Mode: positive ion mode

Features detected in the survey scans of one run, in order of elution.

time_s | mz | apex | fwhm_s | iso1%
257 | 617.146 | 5.3e1 | 3 | -
258 | 339.080 | 3.4e1 | 7 | -
258 | 636.233 | 1.1e1 | 3 | -
258 | 536.230 | 3.6e1 | 2 | -
258 | 611.164 | 3.2e1 | 13 | -
258 | 114.969 | 1.1e1 | 4 | -
260 | 338.087 | 1.7e1 | 4 | -
260 | 577.168 | 1.5e1 | 4 | -
260 | 158.006 | 1.3e1 | 6 | -
261 | 186.959 | 3.2e1 | 5 | -
262 | 111.020 | 3.5e1 | 19 | -
262 | 409.051 | 9.1e0 | 3 | -
262 | 102.013 | 8.7e0 | 10 | -
263 | 105.036 | 3.0e1 | 3 | -
263 | 812.129 | 2.6e1 | 3 | -
263 | 784.137 | 1.7e1 | 4 | -
263 | 755.184 | 3.1e1 | 3 | -
263 | 566.166 | 3.1e1 | 4 | -
263 | 202.093 | 1.7e1 | 8 | -
263 | 608.962 | 7.1e0 | 4 | -
264 | 756.195 | 5.6e1 | 5 | -
264 | 665.085 | 2.7e1 | 3 | -
264 | 664.085 | 3.6e1 | 5 | -
264 | 771.218 | 2.3e1 | 3 | -
264 | 110.020 | 1.5e1 | 18 | -
265 | 840.131 | 4.2e1 | 3 | -
265 | 801.187 | 3.6e1 | 3 | -
265 | 842.135 | 2.9e1 | 2 | -
265 | 1465.310 | 2.6e1 | 2 | -
265 | 647.151 | 3.3e1 | 4 | -
266 | 785.190 | 2.7e1 | 3 | -
266 | 340.051 | 2.4e1 | 4 | -
266 | 102.089 | 1.9e1 | 9 | -
267 | 112.957 | 8.0e0 | 5 | -
267 | 804.427 | 1.0e1 | 4 | -
268 | 110.018 | 1.6e1 | 12 | -
268 | 115.966 | 1.6e1 | 8 | -
268 | 235.177 | 1.4e1 | 4 | -
268 | 201.005 | 1.0e1 | 6 | -
269 | 737.423 | 2.1e1 | 3 | -
269 | 114.975 | 1.1e1 | 5 | -
269 | 736.736 | 1.9e1 | 5 | 154
270 | 536.236 | 2.9e1 | 4 | -
270 | 100.510 | 1.4e1 | 8 | -
271 | 801.228 | 4.7e1 | 3 | -
271 | 130.971 | 4.4e1 | 5 | -
271 | 715.125 | 2.4e1 | 3 | -
272 | 577.159 | 1.7e1 | 4 | -
272 | 565.162 | 2.4e1 | 5 | -
272 | 112.018 | 1.4e1 | 6 | -
272 | 627.189 | 8.1e0 | 3 | -
273 | 186.960 | 3.7e1 | 3 | -
274 | 130.965 | 4.9e1 | 6 | -
274 | 609.190 | 2.7e1 | 2 | -
274 | 759.214 | 9.1e0 | 3 | -
275 | 128.954 | 5.3e1 | 28 | -
275 | 302.206 | 2.6e1 | 3 | -
276 | 536.217 | 1.3e1 | 3 | -
276 | 115.967 | 1.2e1 | 4 | -
277 | 347.176 | 4.1e1 | 4 | -
278 | 612.187 | 9.0e0 | 3 | -
278 | 186.957 | 3.6e1 | 7 | -
278 | 114.969 | 9.9e0 | 3 | -
278 | 139.965 | 8.1e0 | 3 | -
279 | 169.979 | 1.6e1 | 4 | -
279 | 142.963 | 9.1e0 | 4 | -
279 | 669.173 | 4.1e1 | 2 | -
280 | 595.161 | 4.2e1 | 6 | -
280 | 154.997 | 2.0e1 | 6 | -
280 | 788.215 | 4.4e1 | 3 | -
280 | 609.186 | 3.2e1 | 4 | -
281 | 789.204 | 2.1e1 | 3 | -
281 | 114.972 | 1.4e1 | 8 | -
281 | 100.507 | 1.0e1 | 4 | -
281 | 576.137 | 7.1e0 | 3 | -
282 | 177.053 | 8.1e0 | 5 | -
282 | 561.160 | 8.1e0 | 4 | -
283 | 102.093 | 2.9e1 | 13 | -
284 | 113.963 | 5.5e1 | 3 | -
284 | 595.173 | 3.9e1 | 6 | -
284 | 655.193 | 3.6e1 | 3 | -
284 | 117.938 | 9.1e0 | 5 | -
285 | 756.310 | 7.9e0 | 5 | -
286 | 155.002 | 1.9e1 | 4 | -
286 | 169.973 | 7.1e0 | 4 | -
287 | 111.984 | 2.3e1 | 5 | -
287 | 130.966 | 4.3e1 | 6 | -
287 | 112.018 | 1.6e1 | 8 | -
287 | 117.964 | 1.0e1 | 4 | -
287 | 142.958 | 7.1e0 | 7 | -
288 | 186.962 | 3.1e1 | 5 | -
288 | 154.994 | 2.2e1 | 4 | -
288 | 139.988 | 1.2e1 | 6 | -
288 | 111.968 | 1.1e1 | 4 | -
288 | 158.000 | 1.5e1 | 9 | -
288 | 100.508 | 1.0e1 | 7 | -
289 | 156.971 | 9.1e0 | 5 | -
289 | 595.173 | 3.3e1 | 5 | -
289 | 758.015 | 1.8e1 | 3 | 133
289 | 115.964 | 1.7e1 | 10 | -
290 | 145.931 | 9.1e0 | 5 | -
290 | 679.104 | 2.9e1 | 3 | -
290 | 577.148 | 2.8e1 | 4 | -
290 | 114.975 | 1.2e1 | 3 | -
291 | 201.004 | 1.0e1 | 6 | -
291 | 1625.361 | 2.2e1 | 3 | -
291 | 1541.458 | 1.7e1 | 3 | -
291 | 1543.431 | 1.2e1 | 3 | -
291 | 764.229 | 8.1e0 | 4 | -
292 | 147.045 | 3.8e1 | 3 | -
292 | 413.074 | 2.8e1 | 5 | -
292 | 798.165 | 2.8e1 | 3 | -
292 | 195.063 | 1.7e1 | 2 | -
292 | 798.680 | 1.5e1 | 4 | -
292 | 776.254 | 2.3e1 | 3 | -
292 | 1264.349 | 1.5e1 | 3 | -
292 | 783.155 | 1.3e1 | 4 | -
293 | 793.200 | 4.3e1 | 6 | -
293 | 648.086 | 2.8e1 | 3 | -
293 | 775.033 | 1.9e1 | 4 | -
293 | 479.099 | 8.1e0 | 3 | -
294 | 509.127 | 5.4e1 | 4 | -
294 | 143.962 | 1.1e1 | 4 | -
294 | 117.931 | 7.1e0 | 4 | -
295 | 385.134 | 5.7e1 | 4 | -
295 | 463.124 | 2.3e1 | 5 | -
295 | 102.015 | 9.4e0 | 5 | -
295 | 143.966 | 9.1e0 | 9 | -
295 | 171.993 | 1.0e1 | 6 | -
296 | 186.958 | 3.4e1 | 9 | -
296 | 110.018 | 1.6e1 | 14 | -
296 | 102.094 | 1.6e1 | 4 | -
296 | 111.519 | 1.1e1 | 3 | -
296 | 577.155 | 3.2e1 | 6 | -
297 | 595.171 | 4.8e1 | 4 | -
297 | 207.067 | 3.3e1 | 5 | -
298 | 128.954 | 4.5e1 | 4 | -
298 | 567.178 | 3.8e1 | 2 | -
298 | 401.146 | 8.1e0 | 3 | -
299 | 115.966 | 1.9e1 | 8 | -
299 | 112.018 | 1.6e1 | 7 | -
300 | 182.985 | 1.7e1 | 12 | -
301 | 596.188 | 1.2e1 | 3 | -
301 | 624.273 | 1.2e1 | 5 | -
302 | 594.267 | 3.6e1 | 6 | -
302 | 102.092 | 2.2e1 | 8 | -
302 | 565.154 | 1.0e1 | 5 | -
302 | 569.310 | 3.0e1 | 3 | -
303 | 655.184 | 5.4e1 | 2 | -
303 | 100.510 | 1.5e1 | 16 | -
304 | 158.005 | 1.6e1 | 12 | -
305 | 154.999 | 2.9e1 | 4 | -
305 | 128.951 | 5.3e1 | 8 | -
305 | 509.128 | 4.7e1 | 3 | -
306 | 111.985 | 2.2e1 | 8 | -
307 | 186.958 | 3.5e1 | 4 | -
307 | 110.020 | 1.6e1 | 14 | -
307 | 117.960 | 7.2e0 | 5 | -
307 | 317.031 | 4.4e1 | 3 | -
307 | 112.956 | 1.2e1 | 5 | -
308 | 595.167 | 3.3e1 | 4 | -
308 | 552.247 | 2.2e1 | 4 | -
308 | 156.964 | 9.1e0 | 3 | -
308 | 787.210 | 3.5e1 | 3 | -
308 | 100.508 | 1.7e1 | 2 | -
309 | 115.964 | 1.3e1 | 9 | -
310 | 639.199 | 4.3e1 | 4 | -
311 | 111.981 | 1.6e1 | 5 | -
312 | 185.981 | 1.2e1 | 4 | -
312 | 433.117 | 2.7e1 | 3 | -
312 | 102.090 | 2.4e1 | 3 | -
312 | 478.295 | 7.5e0 | 2 | -
313 | 241.890 | 1.0e1 | 6 | -
314 | 159.970 | 1.1e1 | 4 | -
315 | 105.032 | 1.8e1 | 3 | -
315 | 112.963 | 1.2e1 | 10 | -
315 | 145.929 | 1.3e1 | 7 | -
317 | 149.044 | 7.2e0 | 4 | -
317 | 731.273 | 1.1e1 | 2 | -
317 | 143.958 | 9.1e0 | 4 | -
318 | 633.082 | 2.4e1 | 4 | -
318 | 757.199 | 3.3e1 | 4 | -
318 | 590.086 | 2.2e1 | 3 | -
318 | 593.047 | 1.9e1 | 4 | -
318 | 330.069 | 1.4e1 | 4 | -
318 | 792.604 | 1.2e1 | 3 | -
318 | 156.970 | 1.2e1 | 5 | -
319 | 955.262 | 2.7e1 | 2 | -
319 | 509.134 | 1.7e1 | 2 | -
319 | 829.192 | 3.6e1 | 3 | -
320 | 186.960 | 4.1e1 | 18 | -
320 | 845.228 | 1.7e1 | 3 | -
320 | 185.990 | 1.0e1 | 5 | -
321 | 115.968 | 1.4e1 | 4 | -
321 | 171.993 | 1.3e1 | 6 | -
322 | 112.016 | 2.5e1 | 39 | -
322 | 159.965 | 1.2e1 | 8 | -
323 | 128.952 | 5.4e1 | 18 | -
323 | 110.019 | 1.6e1 | 6 | -
323 | 100.509 | 1.1e1 | 15 | -
324 | 520.237 | 2.8e1 | 6 | -
324 | 169.982 | 1.9e1 | 10 | -
325 | 117.961 | 1.0e1 | 5 | -
326 | 102.094 | 2.3e1 | 13 | -
326 | 110.015 | 1.4e1 | 6 | -
326 | 241.880 | 9.1e0 | 4 | -
327 | 154.999 | 2.7e1 | 7 | -
327 | 112.516 | 7.1e0 | 5 | -
327 | 520.227 | 2.0e1 | 3 | -
327 | 111.980 | 1.7e1 | 7 | -
327 | 660.216 | 1.2e1 | 3 | -
328 | 186.957 | 4.5e1 | 9 | -
328 | 241.889 | 1.3e1 | 4 | -
329 | 158.003 | 2.1e1 | 7 | -
329 | 744.219 | 4.3e1 | 4 | -
329 | 102.092 | 2.3e1 | 5 | -
330 | 171.995 | 1.7e1 | 4 | -
330 | 139.962 | 7.1e0 | 5 | -
330 | 130.008 | 7.4e0 | 9 | -
331 | 771.220 | 2.7e1 | 6 | -
332 | 759.228 | 5.2e1 | 5 | -
332 | 177.058 | 1.9e1 | 3 | -
332 | 711.196 | 9.1e0 | 3 | -
332 | 761.218 | 2.9e1 | 3 | -
333 | 186.962 | 4.1e1 | 5 | -
334 | 557.175 | 4.1e1 | 3 | -
334 | 169.975 | 1.6e1 | 7 | -
334 | 143.961 | 9.2e0 | 10 | -
334 | 110.021 | 1.6e1 | 11 | -
336 | 112.959 | 1.0e1 | 3 | -
338 | 100.508 | 2.0e1 | 4 | -
338 | 117.966 | 7.1e0 | 4 | -
339 | 158.005 | 1.6e1 | 7 | -
339 | 159.970 | 1.4e1 | 4 | -
339 | 201.003 | 1.2e1 | 3 | -
340 | 111.980 | 1.8e1 | 5 | -
341 | 112.962 | 1.2e1 | 8 | -
342 | 182.986 | 2.0e1 | 6 | -
342 | 126.957 | 8.1e0 | 3 | -
342 | 128.955 | 5.1e1 | 7 | -
342 | 115.969 | 1.7e1 | 4 | -
343 | 110.017 | 2.0e1 | 4 | -
344 | 142.963 | 1.1e1 | 4 | -
344 | 159.965 | 9.1e0 | 8 | -
344 | 143.960 | 8.6e0 | 3 | -
345 | 115.966 | 1.7e1 | 4 | -
345 | 771.215 | 5.1e1 | 3 | -
345 | 680.182 | 7.1e0 | 3 | -
346 | 186.956 | 3.4e1 | 3 | -
346 | 114.967 | 1.0e1 | 5 | -
347 | 201.005 | 1.5e1 | 5 | -
347 | 111.984 | 2.0e1 | 9 | -
349 | 579.135 | 4.2e1 | 3 | -
349 | 145.929 | 1.6e1 | 11 | -
350 | 831.198 | 1.6e1 | 3 | -
350 | 1123.219 | 1.0e1 | 4 | -
351 | 139.986 | 1.6e1 | 3 | -
351 | 159.969 | 1.5e1 | 5 | -
351 | 201.008 | 1.1e1 | 3 | -
352 | 114.971 | 1.1e1 | 4 | -
353 | 169.978 | 1.7e1 | 4 | -
353 | 142.970 | 7.1e0 | 6 | -
353 | 143.962 | 8.1e0 | 6 | -
354 | 155.005 | 1.9e1 | 5 | -
354 | 121.030 | 1.5e1 | 4 | -
357 | 169.981 | 1.7e1 | 4 | -
357 | 115.968 | 1.7e1 | 9 | -
357 | 1292.572 | 1.0e1 | 4 | -
357 | 1479.408 | 1.0e1 | 4 | -
357 | 117.965 | 8.0e0 | 5 | -
357 | 117.937 | 7.1e0 | 3 | -
360 | 186.961 | 4.9e1 | 13 | -
360 | 201.013 | 1.4e1 | 3 | -
360 | 211.138 | 1.2e1 | 3 | -
361 | 102.089 | 1.9e1 | 5 | -
362 | 469.112 | 3.8e1 | 3 | -
362 | 143.953 | 1.2e1 | 4 | -
362 | 145.934 | 1.1e1 | 3 | -
363 | 111.986 | 2.0e1 | 10 | -
363 | 241.888 | 1.3e1 | 8 | -
364 | 775.210 | 1.9e1 | 3 | -
364 | 169.978 | 1.5e1 | 7 | -
364 | 154.998 | 2.3e1 | 11 | -
365 | 102.093 | 2.4e1 | 7 | -
365 | 114.968 | 1.2e1 | 5 | -
365 | 159.967 | 1.9e1 | 7 | -
365 | 139.993 | 1.1e1 | 4 | -
366 | 690.225 | 2.4e1 | 7 | -
366 | 331.084 | 1.7e1 | 4 | -
367 | 629.131 | 2.1e1 | 3 | -
368 | 102.012 | 1.0e1 | 5 | -
368 | 110.019 | 2.5e1 | 40 | -
369 | 114.972 | 1.4e1 | 8 | -
370 | 115.966 | 2.3e1 | 3 | -
370 | 145.933 | 1.7e1 | 3 | -
370 | 182.980 | 1.5e1 | 5 | -
371 | 158.003 | 1.9e1 | 12 | -
371 | 149.957 | 1.1e1 | 9 | -
371 | 143.959 | 1.1e1 | 3 | -
374 | 171.994 | 1.6e1 | 6 | -
374 | 201.013 | 1.6e1 | 4 | -
374 | 149.951 | 9.2e0 | 4 | -
375 | 115.966 | 2.1e1 | 6 | -
375 | 111.983 | 2.8e1 | 16 | -
375 | 102.092 | 2.0e1 | 4 | -
376 | 331.085 | 2.1e1 | 5 | -
377 | 182.980 | 2.1e1 | 4 | -
378 | 111.522 | 9.2e0 | 5 | -
379 | 482.316 | 1.8e1 | 3 | -
380 | 179.142 | 2.5e1 | 3 | -
380 | 112.960 | 1.8e1 | 13 | -
380 | 463.301 | 1.5e1 | 4 | -
380 | 145.928 | 1.1e1 | 5 | -
381 | 669.192 | 4.3e1 | 3 | -
381 | 102.094 | 2.2e1 | 5 | -
381 | 670.176 | 1.8e1 | 3 | -
382 | 111.988 | 2.3e1 | 6 | -
383 | 112.018 | 3.2e1 | 9 | -
384 | 817.197 | 2.3e1 | 4 | -
384 | 811.290 | 2.8e1 | 3 | -
384 | 158.002 | 1.5e1 | 9 | -
385 | 177.057 | 4.7e1 | 3 | -
385 | 824.301 | 4.7e1 | 3 | -
385 | 418.092 | 3.1e1 | 3 | -
385 | 808.703 | 1.3e1 | 3 | -
385 | 241.887 | 1.1e1 | 6 | -
386 | 159.118 | 9.4e0 | 3 | -
387 | 186.958 | 3.9e1 | 22 | -
387 | 102.094 | 2.6e1 | 5 | -
387 | 111.981 | 2.1e1 | 4 | -
388 | 154.999 | 3.0e1 | 9 | -
388 | 182.984 | 2.4e1 | 5 | -
388 | 145.941 | 1.6e1 | 8 | -
388 | 166.089 | 1.3e1 | 2 | -
388 | 114.972 | 1.0e1 | 2 | -
389 | 112.014 | 3.8e1 | 3 | -
389 | 111.520 | 1.2e1 | 3 | -
390 | 159.967 | 1.2e1 | 8 | -
390 | 184.985 | 1.0e1 | 3 | -
390 | 137.992 | 7.1e0 | 3 | -
390 | 171.992 | 1.1e1 | 4 | -
390 | 156.969 | 9.1e0 | 3 | -
391 | 143.963 | 1.6e1 | 9 | -
391 | 158.005 | 1.5e1 | 4 | -
392 | 112.955 | 1.4e1 | 8 | -
392 | 169.984 | 1.4e1 | 2 | -
392 | 140.991 | 1.1e1 | 3 | -
393 | 110.017 | 2.2e1 | 17 | -
394 | 241.880 | 1.3e1 | 3 | -
394 | 142.969 | 1.1e1 | 4 | -
394 | 258.895 | 8.2e0 | 4 | -
396 | 186.959 | 4.7e1 | 7 | -
396 | 303.885 | 1.2e1 | 4 | -
397 | 549.302 | 4.1e1 | 4 | -
397 | 126.968 | 8.1e0 | 3 | -
397 | 111.985 | 1.8e1 | 5 | -
397 | 513.307 | 1.6e1 | 3 | -
397 | 729.390 | 1.2e1 | 4 | -
397 | 156.970 | 1.1e1 | 4 | -
398 | 115.969 | 1.7e1 | 3 | -
398 | 201.017 | 1.1e1 | 3 | -
399 | 114.973 | 1.5e1 | 4 | -
399 | 531.297 | 8.1e0 | 5 | -
400 | 159.966 | 1.6e1 | 3 | -
401 | 143.965 | 1.3e1 | 4 | -
402 | 171.993 | 1.5e1 | 7 | -
403 | 156.969 | 1.3e1 | 8 | -
404 | 201.013 | 1.8e1 | 4 | -
404 | 112.959 | 1.6e1 | 7 | -
404 | 159.121 | 8.1e0 | 3 | -
405 | 111.985 | 2.5e1 | 21 | -
406 | 169.978 | 2.0e1 | 10 | -
406 | 102.093 | 2.4e1 | 32 | -
406 | 115.965 | 2.0e1 | 9 | -
407 | 142.963 | 1.6e1 | 3 | -
407 | 100.509 | 2.0e1 | 34 | -
407 | 102.012 | 1.3e1 | 3 | -
409 | 128.956 | 5.6e1 | 4 | -
409 | 169.982 | 1.6e1 | 7 | -
409 | 159.966 | 2.0e1 | 5 | -
410 | 112.517 | 7.1e0 | 5 | -
411 | 185.985 | 1.4e1 | 5 | -
411 | 156.963 | 9.1e0 | 5 | -
411 | 149.953 | 1.2e1 | 8 | -
414 | 115.968 | 2.3e1 | 9 | -
415 | 153.982 | 7.1e0 | 4 | -
416 | 110.020 | 2.6e1 | 31 | -
416 | 182.988 | 2.3e1 | 5 | -
416 | 169.977 | 1.9e1 | 5 | -
417 | 115.965 | 1.8e1 | 6 | -
417 | 156.966 | 1.0e1 | 7 | -
418 | 143.963 | 1.2e1 | 3 | -
418 | 112.018 | 3.6e1 | 23 | -
419 | 145.937 | 1.5e1 | 4 | -
419 | 158.011 | 1.1e1 | 7 | -
421 | 111.521 | 1.2e1 | 10 | -
421 | 558.183 | 7.1e0 | 3 | -
422 | 114.969 | 1.4e1 | 3 | -
422 | 112.953 | 1.0e1 | 3 | -
422 | 467.279 | 7.8e0 | 3 | -
